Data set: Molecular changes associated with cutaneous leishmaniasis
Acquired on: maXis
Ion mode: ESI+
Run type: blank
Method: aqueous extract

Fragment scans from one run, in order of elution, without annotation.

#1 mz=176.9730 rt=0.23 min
84.959:999 86.973:108 88.954:170 91.052:264 98.978:161 116.986:156 128.984:96 131.003:413 131.979:87 132.953:92 134.942:161 149.005:106 149.035:101 167.022:117

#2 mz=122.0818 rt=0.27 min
78.035:126 80.050:999 81.053:119 84.962:354 85.031:56 93.046:63 96.044:393 105.071:133 122.084:154

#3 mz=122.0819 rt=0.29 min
78.035:54 79.041:84 80.049:999 80.989:89 84.962:236 85.935:54 86.003:102 93.045:275 95.085:54 96.045:225 104.067:82 105.043:99 105.073:71 113.021:65

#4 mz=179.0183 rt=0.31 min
84.960:135 86.004:39 91.055:158 95.009:42 96.006:33 97.004:63 101.003:999 119.003:37 119.049:53 137.011:30

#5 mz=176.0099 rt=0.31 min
76.998:283 84.959:49 86.004:607 95.009:999 96.007:45 97.995:49 104.014:174 107.000:110 108.996:51 116.006:489 116.998:44 118.000:52 118.086:42 125.011:232

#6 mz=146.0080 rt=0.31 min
76.998:180 77.991:107 79.022:184 84.961:126 86.004:305 86.992:169 87.981:116 88.912:91 95.009:999 104.010:136 116.006:316 116.991:95 125.008:130 137.012:237

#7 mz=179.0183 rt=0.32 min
76.998:65 84.959:132 88.000:82 91.055:79 95.010:46 96.010:45 97.005:106 100.113:57 101.003:999 102.007:46 102.999:36 118.002:83 126.009:35 127.009:37

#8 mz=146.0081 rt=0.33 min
76.998:504 79.021:416 84.043:281 84.960:110 85.087:131 86.004:544 86.996:137 95.009:999 100.074:137 103.979:122 104.013:868 120.005:131 125.009:269 137.014:119

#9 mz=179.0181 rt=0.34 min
84.959:105 91.053:127 95.006:63 97.008:74 101.003:999 101.951:70 103.007:78 110.020:38 119.049:113 134.958:55 135.107:61 137.011:44 150.953:39 163.882:56

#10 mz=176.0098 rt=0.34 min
77.000:154 84.961:62 86.004:425 87.002:49 95.009:999 96.003:42 98.975:32 100.987:54 104.014:135 107.000:84 107.988:52 116.005:452 125.011:175 146.010:32

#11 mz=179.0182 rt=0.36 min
84.960:269 87.997:108 91.055:278 97.006:75 98.014:72 100.075:62 101.003:999 102.002:108 119.049:68 135.104:87 139.000:81 152.120:74 152.964:74 157.967:87

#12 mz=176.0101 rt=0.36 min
75.023:66 77.000:247 84.960:177 86.004:638 89.981:65 95.009:999 104.013:333 106.995:138 116.006:458 119.077:65 146.008:66 149.010:91 156.977:74 160.999:71

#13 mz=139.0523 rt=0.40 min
79.021:999 81.024:32 93.045:335 95.010:59 121.042:270 139.053:82

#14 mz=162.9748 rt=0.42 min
78.011:36 79.021:271 84.045:124 84.960:999 85.029:44 85.059:245 90.902:58 100.988:31 102.969:113 116.971:31 134.979:99 138.994:38 162.978:68

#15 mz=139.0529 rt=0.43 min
78.998:33 79.021:999 80.020:49 90.951:33 93.045:279 95.007:36 96.006:53 99.005:32 121.040:281

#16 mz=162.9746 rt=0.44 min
79.021:454 84.048:165 84.961:999 85.059:331 87.053:37 90.930:39 95.050:62 96.957:80 102.042:72 102.969:115 107.000:70 116.968:125 125.984:45 134.978:117

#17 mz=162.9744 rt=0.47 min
79.022:342 84.042:78 84.057:122 84.959:999 85.058:337 89.942:61 100.052:75 102.970:257 103.975:49 120.059:90 120.985:94 122.095:87 134.967:94 138.992:78

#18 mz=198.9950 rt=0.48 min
87.047:42 105.045:131 114.062:88 123.055:999 129.068:131 140.004:125 170.059:67 174.988:70 181.147:70 188.031:100 197.069:109

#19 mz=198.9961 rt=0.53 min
79.056:90 90.946:84 97.067:121 100.025:76 120.966:98 123.055:999 140.961:121 142.019:56 142.036:76 155.017:65 156.979:107 165.987:76 188.931:70

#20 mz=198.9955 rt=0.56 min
80.048:270 81.071:82 91.054:168 95.088:110 121.039:133 123.055:999 153.010:133 170.944:110 171.919:98

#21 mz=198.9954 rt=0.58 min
79.054:61 80.048:161 84.962:82 89.939:61 96.042:115 121.039:66 123.054:999 131.017:92 142.144:41 153.976:82 170.153:99 174.977:102

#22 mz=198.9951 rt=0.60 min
77.037:62 79.058:70 80.050:395 84.958:145 93.067:89 96.045:102 100.944:78 114.972:89 117.070:81 118.987:137 121.040:89 123.056:999 152.938:78 154.940:97

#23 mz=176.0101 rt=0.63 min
76.998:203 84.959:162 86.004:685 92.897:44 93.018:52 95.010:999 96.006:67 100.989:90 104.014:228 106.998:69 116.006:237 118.993:63 137.009:48 151.942:54

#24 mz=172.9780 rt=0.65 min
84.960:999 90.902:33 95.048:50 99.937:93 100.993:81 102.972:126 108.912:55 110.011:93 118.941:68 138.990:78 149.961:71 163.024:48

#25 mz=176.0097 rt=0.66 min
76.999:440 77.989:103 79.023:107 84.961:527 86.004:670 86.995:113 90.946:78 95.009:999 104.014:257 116.005:274 125.011:147 131.001:83 132.949:83 146.008:74

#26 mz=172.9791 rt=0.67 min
84.960:999 90.902:69 90.948:63 95.013:126 96.001:113 98.096:113 102.970:97 116.004:163 124.074:94 128.957:91 129.068:66 131.988:94 137.929:82 171.059:173

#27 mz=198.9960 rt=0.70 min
80.042:57 80.049:73 90.950:113 96.962:107 105.067:113 106.026:130 109.058:133 120.924:77 123.054:999 124.070:77 126.948:97 135.005:166 142.999:60 172.957:133

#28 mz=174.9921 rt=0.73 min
79.019:124 84.959:999 86.004:366 95.008:720 97.064:176 100.992:203 114.054:115 116.005:445 120.981:124 125.012:227 126.013:145 133.005:218 160.022:151 174.992:191

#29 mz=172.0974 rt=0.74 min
84.960:999 86.952:74 88.952:85 96.026:124 102.970:59 109.102:115 113.962:59 124.993:59 127.008:100 136.954:97 140.981:180 146.964:50 166.969:97 172.098:430

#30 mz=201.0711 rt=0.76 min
78.037:38 80.051:286 83.049:34 105.067:59 112.964:36 123.055:999 124.057:127 125.095:40 125.963:30 126.968:42 132.966:59 134.983:49 141.014:35 155.952:74

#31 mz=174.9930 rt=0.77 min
82.977:112 84.959:999 86.003:125 91.939:165 95.009:811 110.959:105 116.007:300 119.938:119 129.995:125 130.991:115 131.081:129 143.074:231 146.044:105 165.009:119

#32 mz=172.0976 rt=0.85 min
81.034:70 84.959:999 86.061:154 88.954:114 107.085:224 108.917:136 119.090:119 120.980:110 133.012:128 137.927:167 148.973:48 165.006:119 172.098:123

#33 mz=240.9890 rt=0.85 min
84.959:999 87.929:78 97.010:154 102.972:230 107.053:92 118.947:100 119.088:86 120.078:122 123.117:67 138.991:73 162.972:162 180.961:95 180.992:100 188.926:78

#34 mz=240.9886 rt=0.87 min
78.997:102 79.056:200 84.078:133 84.960:999 100.967:74 116.972:168 120.078:84 134.988:112 149.012:112 162.973:273 164.978:88 166.087:130 170.914:77 239.176:88

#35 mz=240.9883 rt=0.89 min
84.960:999 86.061:103 97.020:88 102.970:173 103.980:79 113.953:64 128.969:91 133.907:121 147.081:94 157.012:70 166.082:194 168.924:91 180.989:246 188.927:121

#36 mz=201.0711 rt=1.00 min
78.032:133 80.022:37 80.050:262 81.052:41 84.959:77 90.947:50 92.902:46 98.951:43 110.977:37 113.059:64 123.055:999 136.980:44 177.027:41 183.980:39

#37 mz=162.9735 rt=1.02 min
79.021:314 84.959:999 90.949:330 91.066:170 91.939:109 107.049:112 108.958:208 117.963:118 120.983:106 128.935:135 133.032:102 134.983:218 148.041:147 162.976:122

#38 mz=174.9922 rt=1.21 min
82.981:107 84.959:999 86.002:86 86.070:104 100.994:125 106.996:86 112.987:86 114.056:141 128.984:91 135.003:39 138.992:99 146.083:107

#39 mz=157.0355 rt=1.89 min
79.022:999 79.052:110 82.026:78 88.953:152 90.950:81 93.020:269 97.011:156 97.973:103 111.969:113 114.063:241 116.979:142 128.017:106 129.071:106 141.065:149

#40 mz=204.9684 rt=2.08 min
79.053:189 81.068:111 84.960:999 88.990:144 90.950:138 97.970:181 105.933:138 113.966:121 118.066:241 118.942:493 123.056:158 136.954:335 146.062:169 151.011:115

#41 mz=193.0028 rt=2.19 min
77.040:147 84.958:999 86.952:115 100.992:328 115.070:147 118.941:311 119.000:164 123.045:131 128.985:311 133.065:143 135.007:127 135.046:360 163.075:139 165.007:188

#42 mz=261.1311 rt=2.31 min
79.053:214 82.066:113 105.932:137 108.046:165 111.043:117 123.057:141 141.025:185 157.069:153 169.019:117 169.031:141 169.092:129 201.073:113 206.940:125 261.131:999

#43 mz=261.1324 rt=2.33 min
81.044:79 81.071:84 106.968:79 115.052:79 119.001:81 140.110:108 154.122:91 156.007:65 157.135:72 178.086:93 190.949:69 228.135:96 256.013:77 261.130:999

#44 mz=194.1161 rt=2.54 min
106.075:143 107.045:148 108.078:362 109.086:328 110.072:157 134.056:143 135.046:148 149.064:181 150.087:790 151.095:157 159.116:186 162.092:171 180.036:305 194.120:999

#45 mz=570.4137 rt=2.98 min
81.070:183 95.085:109 109.104:114 140.107:119 154.123:999 155.124:159 168.138:516 169.145:105 171.149:522 182.156:400 185.166:210 196.170:382 213.197:110 383.292:158

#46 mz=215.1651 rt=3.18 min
75.026:128 77.005:483 79.021:999 81.068:134 102.029:137 117.071:368 128.060:156 131.092:357 135.117:137 140.002:123 166.945:209 170.152:148 173.140:120 191.144:156

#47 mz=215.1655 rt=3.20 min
75.026:170 77.005:209 79.021:999 81.067:84 93.070:103 95.088:226 96.090:96 99.063:174 103.057:123 124.114:92 155.121:84 173.135:88 191.147:115 198.147:129

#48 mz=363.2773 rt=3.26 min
93.069:245 95.089:202 121.014:921 137.008:710 138.988:404 139.025:185 153.006:742 154.002:196 155.019:465 171.014:999 172.015:243 172.992:260 226.217:326 227.221:196

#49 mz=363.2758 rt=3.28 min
75.026:191 81.069:217 118.996:204 119.087:147 121.014:788 137.009:740 153.003:686 155.020:278 156.997:345 171.015:999 230.107:134 233.141:233 251.157:169 325.107:134

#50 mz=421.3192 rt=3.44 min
125.075:68 126.054:71 208.147:64 209.128:231 218.127:99 275.178:143 292.202:86 293.184:102 302.187:117 303.190:47 324.365:53 376.258:999 377.264:86 421.319:72

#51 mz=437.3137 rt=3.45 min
125.071:173 208.141:48 209.129:154 218.129:76 219.115:60 275.173:179 292.202:213 293.188:57 293.208:66 302.186:181 376.261:999 377.263:218 378.257:38 394.273:62

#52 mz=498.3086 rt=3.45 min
105.069:123 111.042:63 123.055:366 124.998:100 208.143:228 209.127:188 218.123:63 275.179:184 292.204:223 302.184:182 303.188:76 376.259:999 377.263:171 394.266:77

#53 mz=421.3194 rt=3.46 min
81.069:59 125.070:99 125.099:55 126.056:52 208.143:91 209.131:66 218.128:65 275.173:102 292.200:216 302.186:87 303.186:89 376.260:999 377.263:110 421.314:55

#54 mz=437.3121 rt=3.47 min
119.086:65 125.070:79 208.143:55 209.128:177 260.150:62 275.178:59 292.203:176 293.186:79 293.209:56 302.200:87 376.259:999 377.261:152 378.252:45 437.317:42

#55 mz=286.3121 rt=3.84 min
82.075:80 84.088:92 86.059:75 91.053:73 107.047:82 133.091:73 146.995:75 176.016:96 182.020:75 252.915:80 257.059:108 278.713:120 284.330:999 286.311:336

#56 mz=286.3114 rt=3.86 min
75.935:33 93.070:35 95.089:43 113.056:36 115.054:34 119.090:31 152.978:50 225.134:37 234.901:45 282.027:37 284.222:40 284.333:999 284.749:32 286.312:117

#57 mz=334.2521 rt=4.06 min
81.070:196 83.086:74 91.054:999 92.056:150 95.086:96 109.101:38 133.104:39 159.120:32 240.269:168 241.268:58 280.266:53 332.332:244

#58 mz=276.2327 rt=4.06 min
81.067:291 91.052:325 93.031:189 105.070:999 107.082:204 115.057:247 119.049:170 119.085:664 120.088:296 133.108:199 157.108:213 201.124:170 242.205:209 256.274:189

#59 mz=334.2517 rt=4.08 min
79.056:43 81.069:75 86.095:55 91.054:999 92.057:101 93.069:43 95.086:151 105.071:41 119.086:79 240.268:297 241.277:93 263.235:85 280.263:67 332.330:287

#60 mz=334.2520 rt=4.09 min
79.057:45 81.070:92 85.941:33 86.060:48 90.008:33 91.055:999 92.057:41 93.071:42 95.087:56 240.269:276 241.279:69 245.220:38 276.229:41 332.333:227

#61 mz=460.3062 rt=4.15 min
79.005:102 98.983:230 101.099:100 108.085:105 122.103:102 123.057:116 182.885:102 184.079:177 199.072:529 200.080:122 201.074:111 299.163:470 359.249:100 399.251:999

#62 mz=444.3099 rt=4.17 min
82.023:114 83.091:114 98.984:562 99.990:105 125.011:138 148.077:129 174.951:105 186.978:152 198.964:108 199.072:685 244.129:114 299.163:190 399.251:999 400.250:176

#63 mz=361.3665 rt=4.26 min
91.054:999 92.058:66 268.299:167 269.303:43 361.367:88

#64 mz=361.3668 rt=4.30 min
91.054:999 92.057:76 268.300:284 269.303:62 361.366:86

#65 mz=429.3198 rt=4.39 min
87.043:45 154.046:45 171.151:102 184.105:50 185.075:50 198.970:52 200.242:62 202.131:56 206.972:47 207.034:50 250.910:46 251.844:54 397.842:63 429.318:999

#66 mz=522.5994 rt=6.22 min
80.051:18 86.066:23 104.109:19 124.996:21 135.115:21 181.009:22 185.165:24 198.977:20 199.020:18 250.878:19 264.276:19 354.301:19 443.408:21 522.598:999

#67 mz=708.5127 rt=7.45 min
251.048:293 327.078:799 328.078:132 383.140:709 384.142:134 439.202:804 440.205:252 495.266:999 496.270:280 551.328:444 552.332:145 607.392:337 608.392:161 663.453:230

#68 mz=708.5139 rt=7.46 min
251.047:418 327.078:906 328.082:186 383.141:866 439.203:863 440.207:213 495.268:999 496.269:376 551.331:541 552.331:225 607.391:576 608.394:229 663.456:335 708.509:195
